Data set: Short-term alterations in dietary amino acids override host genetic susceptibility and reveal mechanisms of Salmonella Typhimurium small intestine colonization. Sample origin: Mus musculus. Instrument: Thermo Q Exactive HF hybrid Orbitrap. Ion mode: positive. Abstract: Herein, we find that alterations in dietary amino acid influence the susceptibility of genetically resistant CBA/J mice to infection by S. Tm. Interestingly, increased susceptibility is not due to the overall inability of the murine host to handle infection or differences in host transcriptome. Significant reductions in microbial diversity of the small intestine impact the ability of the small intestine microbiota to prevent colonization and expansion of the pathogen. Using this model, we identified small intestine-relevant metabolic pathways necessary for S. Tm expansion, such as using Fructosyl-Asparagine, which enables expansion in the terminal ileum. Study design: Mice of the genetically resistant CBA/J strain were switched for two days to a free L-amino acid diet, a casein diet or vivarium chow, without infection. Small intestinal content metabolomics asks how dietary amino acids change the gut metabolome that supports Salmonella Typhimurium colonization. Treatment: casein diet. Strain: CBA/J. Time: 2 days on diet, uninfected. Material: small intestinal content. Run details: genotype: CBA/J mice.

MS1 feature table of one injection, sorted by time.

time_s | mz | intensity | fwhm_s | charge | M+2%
451 | 289.1505 | 1.1e6 | 5 | 1 | -
451 | 857.5128 | 1.1e6 | 4 | 2 | -
451 | 598.3193 | 6.9e5 | 5 | 1 | -
451 | 315.1775 | 6.8e5 | 6 | - | -
451 | 264.1012 | 6.7e5 | 5 | - | -
451 | 375.1872 | 1.2e6 | 7 | 1 | -
451 | 572.0112 | 9.7e5 | 5 | 1 | -
451 | 768.3406 | 7.0e5 | 4 | 1 | -
451 | 310.1396 | 3.5e6 | 4 | 1 | -
451 | 694.4281 | 6.9e5 | 4 | 2 | -
452 | 572.3455 | 8.6e5 | 4 | - | -
452 | 531.3500 | 8.9e5 | 5 | 1 | -
452 | 474.3286 | 8.2e5 | 5 | - | -
452 | 469.2768 | 5.4e5 | 6 | 1 | -
452 | 450.2557 | 8.8e5 | 6 | 1 | -
452 | 671.8042 | 7.1e5 | 4 | 2 | -
453 | 419.2434 | 1.1e6 | 5 | 1 | -
453 | 693.9266 | 8.6e5 | 4 | - | -
453 | 672.4113 | 7.5e5 | 4 | 1 | -
453 | 467.2976 | 6.0e5 | 5 | 1 | -
453 | 460.3128 | 1.8e6 | 4 | 1 | -
453 | 528.2667 | 8.4e5 | 6 | - | -
453 | 218.1136 | 8.2e5 | 5 | - | -
453 | 300.1553 | 8.2e5 | 15 | - | -
453 | 290.1709 | 5.8e5 | 4 | - | -
453 | 311.1236 | 3.1e6 | 5 | 1 | -
453 | 330.1658 | 7.0e5 | 6 | - | -
454 | 488.2902 | 9.5e5 | 7 | - | -
455 | 373.2556 | 8.8e5 | 5 | 1 | -
455 | 323.0637 | 8.9e5 | 7 | 1 | -
455 | 661.8765 | 7.6e5 | 6 | 2 | -
455 | 320.1815 | 7.3e5 | 7 | - | -
456 | 266.1597 | 2.2e6 | 4 | 1 | -
456 | 317.1818 | 1.5e6 | 8 | 1 | -
456 | 274.1396 | 1.4e6 | 7 | 1 | -
456 | 448.2400 | 8.2e5 | 5 | - | -
456 | 751.9065 | 8.0e5 | 4 | 2 | -
456 | 425.2504 | 5.6e5 | 5 | - | -
457 | 773.9687 | 9.3e5 | 5 | 2 | -
457 | 499.3055 | 7.3e5 | 6 | 2 | -
457 | 882.0002 | 7.6e5 | 5 | 2 | -
457 | 644.3722 | 2.1e6 | 5 | 1 | 7
457 | 231.0976 | 1.5e6 | 5 | 1 | -
457 | 322.6898 | 1.1e6 | 5 | 2 | -
458 | 430.3023 | 3.2e6 | 5 | 1 | -
458 | 432.2451 | 6.4e5 | 6 | - | -
459 | 368.1451 | 2.3e6 | 4 | 1 | -
459 | 361.1715 | 1.5e6 | 10 | 1 | -
459 | 152.0567 | 1.0e6 | 5 | - | -
459 | 502.3234 | 9.1e5 | 5 | 1 | -
459 | 303.1661 | 1.3e6 | 6 | - | -
459 | 423.2599 | 1.1e6 | 5 | - | -
459 | 478.2296 | 9.3e5 | 5 | 1 | -
459 | 559.3812 | 6.7e5 | 6 | 1 | -
460 | 458.3334 | 1.3e6 | 5 | 1 | -
460 | 361.2078 | 1.0e6 | 5 | 1 | -
460 | 521.3081 | 1.0e6 | 5 | 1 | -
460 | 370.1971 | 9.5e5 | 5 | 1 | -
461 | 227.1026 | 1.0e6 | 10 | - | -
461 | 404.2138 | 7.6e5 | 6 | 1 | -
461 | 318.1659 | 8.4e5 | 9 | - | -
461 | 702.3220 | 7.4e5 | 8 | 2 | -
461 | 374.1821 | 1.5e6 | 5 | - | -
461 | 943.4724 | 1.1e6 | 5 | 1 | 15
461 | 387.2712 | 9.8e5 | 5 | - | -
461 | 368.2290 | 6.4e5 | 5 | 1 | -
461 | 393.2494 | 1.3e6 | 5 | 1 | -
462 | 373.2808 | 3.6e6 | 5 | 1 | -
462 | 245.1132 | 1.1e6 | 9 | - | -
462 | 258.1101 | 7.7e5 | 5 | - | -
462 | 360.2372 | 5.4e5 | 5 | - | -
462 | 262.1397 | 1.7e6 | 5 | 1 | -
462 | 584.8255 | 1.5e6 | 5 | 2 | -
462 | 304.1502 | 1.4e6 | 6 | 1 | -
462 | 345.1767 | 6.5e5 | 6 | 1 | -
463 | 306.1658 | 5.9e5 | 4 | - | -
463 | 584.3239 | 2.2e6 | 6 | - | -
463 | 477.2193 | 7.9e5 | 5 | - | -
463 | 218.1136 | 6.8e5 | 4 | - | -
463 | 431.2136 | 1.3e6 | 5 | 1 | -
463 | 173.0922 | 1.0e6 | 9 | - | -
463 | 389.2029 | 9.2e5 | 5 | 1 | -
463 | 480.2816 | 7.9e5 | 5 | - | -
464 | 391.2373 | 1.3e6 | 4 | 1 | -
464 | 363.1872 | 7.8e5 | 5 | 1 | -
464 | 286.1509 | 7.1e5 | 5 | 1 | -
465 | 454.3023 | 7.4e5 | 5 | 1 | -
465 | 232.1292 | 8.0e5 | 4 | 1 | -
465 | 618.8038 | 1.4e6 | 6 | 2 | -
465 | 665.3758 | 7.5e5 | 5 | 2 | -
465 | 516.3141 | 1.1e6 | 5 | 1 | -
465 | 645.3201 | 1.0e6 | 5 | 1 | -
465 | 440.7297 | 7.3e5 | 4 | 2 | -
465 | 476.2350 | 6.1e5 | 11 | - | -
466 | 503.2976 | 6.2e5 | 4 | - | -
466 | 274.1396 | 1.4e6 | 6 | 1 | -
466 | 252.1441 | 8.5e5 | 5 | - | -
467 | 362.1555 | 5.5e5 | 7 | - | -
467 | 487.3238 | 7.7e5 | 6 | 1 | -
467 | 362.2290 | 1.2e6 | 8 | 1 | -
